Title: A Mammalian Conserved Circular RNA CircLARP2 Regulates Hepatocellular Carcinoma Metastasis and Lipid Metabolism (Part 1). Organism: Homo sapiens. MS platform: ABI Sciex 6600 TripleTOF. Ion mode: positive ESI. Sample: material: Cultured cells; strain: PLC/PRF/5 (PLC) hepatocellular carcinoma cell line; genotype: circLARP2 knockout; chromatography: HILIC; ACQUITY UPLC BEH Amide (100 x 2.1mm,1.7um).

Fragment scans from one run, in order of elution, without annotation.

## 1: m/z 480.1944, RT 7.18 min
mz <- c(277.160, 126.045, 126.058, 259.145, 276.167, 277.186, 365.133, 84.079, 204.082, 232.136)
intensity <- c(100, 67, 67, 67, 67, 67, 67, 33, 33, 33)

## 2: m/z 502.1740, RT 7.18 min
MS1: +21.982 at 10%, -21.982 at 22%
mz <- c(502.175, 415.140, 382.130, 415.160, 397.119, 484.173, 277.083, 295.090, 364.114, 382.089)
intensity <- c(100, 21, 16, 16, 10, 10, 5, 5, 5, 5)

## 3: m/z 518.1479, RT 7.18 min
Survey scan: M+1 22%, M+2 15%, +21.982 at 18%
mz <- c(136.061, 314.954, 500.143)
intensity <- c(100, 100, 100)

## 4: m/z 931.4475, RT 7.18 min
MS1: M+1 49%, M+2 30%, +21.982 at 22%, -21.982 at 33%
mz <- c(931.444, 428.046, 819.856)
intensity <- c(100, 2, 2)

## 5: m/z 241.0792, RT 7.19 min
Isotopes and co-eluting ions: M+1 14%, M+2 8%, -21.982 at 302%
mz <- c(110.075, 97.081, 110.988, 83.063, 98.966, 112.114, 120.005)
intensity <- c(100, 67, 67, 33, 33, 33, 33)

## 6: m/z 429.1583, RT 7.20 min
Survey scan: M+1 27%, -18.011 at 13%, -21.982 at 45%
mz <- c(70.065, 123.050, 358.132, 143.029, 209.055, 243.083, 309.116, 116.063, 116.073, 207.066)
intensity <- c(100, 100, 100, 67, 67, 67, 67, 33, 33, 33)

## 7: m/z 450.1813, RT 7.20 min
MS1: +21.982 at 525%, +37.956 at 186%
mz <- c(126.061, 126.052, 204.092, 230.071, 230.090, 247.094, 133.050, 133.058, 146.980, 168.069)
intensity <- c(100, 75, 75, 75, 75, 75, 25, 25, 25, 25)

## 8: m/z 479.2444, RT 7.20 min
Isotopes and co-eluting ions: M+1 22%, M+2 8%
mz <- c(479.241, 276.165, 259.143, 359.207, 461.227, 70.063, 100.047, 138.055, 144.071, 158.094)
intensity <- c(100, 69, 14, 14, 9, 5, 5, 5, 5, 5)

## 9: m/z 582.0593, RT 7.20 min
mz <- c(370.048, 250.091, 296.947, 234.997, 332.973, 450.003, 97.030, 110.078, 198.130, 200.925)
intensity <- c(100, 54, 54, 36, 36, 36, 18, 18, 18, 18)

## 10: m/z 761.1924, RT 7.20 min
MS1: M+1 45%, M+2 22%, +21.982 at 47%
mz <- c(761.195, 473.124, 602.150, 298.057, 632.148, 427.093, 602.194, 686.178, 686.134, 632.117)
intensity <- c(100, 45, 41, 28, 21, 20, 19, 17, 14, 13)

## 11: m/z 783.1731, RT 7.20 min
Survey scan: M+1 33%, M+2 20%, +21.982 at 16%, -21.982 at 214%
mz <- c(783.163, 739.203, 624.122, 654.114, 654.139, 705.210, 475.057, 610.138, 705.184, 269.102)
intensity <- c(100, 15, 11, 11, 11, 11, 8, 8, 8, 4)

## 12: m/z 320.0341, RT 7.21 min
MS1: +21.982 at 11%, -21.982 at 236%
mz <- c(167.037, 201.023, 230.984, 233.000, 259.021, 274.996)
intensity <- c(100, 100, 100, 100, 100, 100)

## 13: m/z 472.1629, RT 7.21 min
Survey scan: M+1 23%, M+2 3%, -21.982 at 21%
mz <- c(455.142, 226.066, 262.133, 335.095, 252.060, 262.147, 375.229, 129.106, 183.153, 243.096)
intensity <- c(100, 49, 39, 39, 29, 29, 29, 19, 19, 19)

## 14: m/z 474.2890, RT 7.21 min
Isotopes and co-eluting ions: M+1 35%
mz <- c(474.292, 457.138, 189.159, 472.177, 184.067, 185.075, 206.049, 264.084, 265.104, 358.116)
intensity <- c(100, 29, 15, 15, 7, 7, 7, 7, 7, 7)

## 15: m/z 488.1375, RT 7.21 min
mz <- c(488.139, 471.091, 244.169, 268.045, 471.121, 70.062, 129.098, 222.024, 226.111, 244.158)
intensity <- c(100, 28, 19, 19, 19, 9, 9, 9, 9, 9)

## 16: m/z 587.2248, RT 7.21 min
mz <- c(289.007, 318.159, 320.963, 343.007, 405.169, 467.195, 468.164, 525.226)
intensity <- c(100, 100, 100, 100, 100, 100, 100, 100)

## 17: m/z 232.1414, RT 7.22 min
mz <- c(70.063, 71.068, 161.085, 160.072, 60.055, 133.091, 146.058, 146.073, 43.029, 84.079)
intensity <- c(100, 49, 46, 15, 12, 12, 8, 8, 4, 4)

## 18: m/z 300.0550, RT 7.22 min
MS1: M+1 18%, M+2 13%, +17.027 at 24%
mz <- c(122.028, 131.038, 89.052, 94.011, 130.046, 137.061, 177.020, 179.024, 237.017)
intensity <- c(100, 100, 50, 50, 50, 50, 50, 50, 50)

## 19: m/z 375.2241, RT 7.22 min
mz <- c(147.111, 183.118, 128.044, 129.102, 183.107, 201.118, 357.210, 72.082, 84.078, 86.091)
intensity <- c(100, 75, 50, 50, 50, 50, 50, 25, 25, 25)

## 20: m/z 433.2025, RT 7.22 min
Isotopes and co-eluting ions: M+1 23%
mz <- c(433.207, 126.052, 175.122, 70.062, 112.090, 230.113, 130.049, 158.094, 204.086, 213.084)
intensity <- c(100, 20, 20, 15, 15, 15, 10, 10, 10, 10)

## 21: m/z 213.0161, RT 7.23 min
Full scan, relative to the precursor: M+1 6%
mz <- c(97.026, 110.071, 69.033, 85.030, 41.035, 41.041, 98.983, 70.065, 84.043, 87.039)
intensity <- c(100, 40, 30, 30, 20, 20, 20, 10, 10, 10)

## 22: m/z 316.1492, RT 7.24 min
mz <- c(70.060, 84.086, 85.077, 95.086, 130.052, 148.057, 169.090)
intensity <- c(100, 50, 50, 50, 50, 50, 50)

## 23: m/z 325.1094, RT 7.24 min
mz <- c(179.036, 107.018)
intensity <- c(100, 50)

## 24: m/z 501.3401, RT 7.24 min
mz <- c(70.063, 129.099, 355.220, 127.079, 129.112, 327.254, 360.204, 388.278, 483.180, 483.248)
intensity <- c(100, 67, 67, 33, 33, 33, 33, 33, 33, 33)

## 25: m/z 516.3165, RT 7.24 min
mz <- c(516.314, 499.253, 343.165, 351.240)
intensity <- c(100, 13, 6, 6)

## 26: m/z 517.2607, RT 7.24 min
mz <- c(517.253, 129.110, 129.096, 185.084, 200.135, 245.120, 262.128, 262.146, 333.168)
intensity <- c(100, 40, 20, 20, 20, 20, 20, 20, 20)

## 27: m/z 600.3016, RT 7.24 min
mz <- c(133.078, 214.117, 304.152, 385.194, 407.218, 415.237, 582.264)
intensity <- c(100, 100, 100, 100, 100, 100, 100)

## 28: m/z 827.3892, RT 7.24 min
mz <- c(827.389, 827.437, 827.469, 827.158, 827.304, 827.514)
intensity <- c(100, 37, 15, 7, 7, 7)

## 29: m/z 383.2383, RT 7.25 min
mz <- c(156.083, 110.070, 255.139, 71.062, 84.078, 129.096, 130.080, 156.093, 286.145)
intensity <- c(100, 60, 40, 20, 20, 20, 20, 20, 20)

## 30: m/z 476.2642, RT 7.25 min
mz <- c(476.262, 133.086, 89.060, 175.113, 459.231, 89.052, 129.104, 213.054, 326.116, 440.668)
intensity <- c(100, 43, 28, 28, 28, 14, 14, 14, 14, 14)
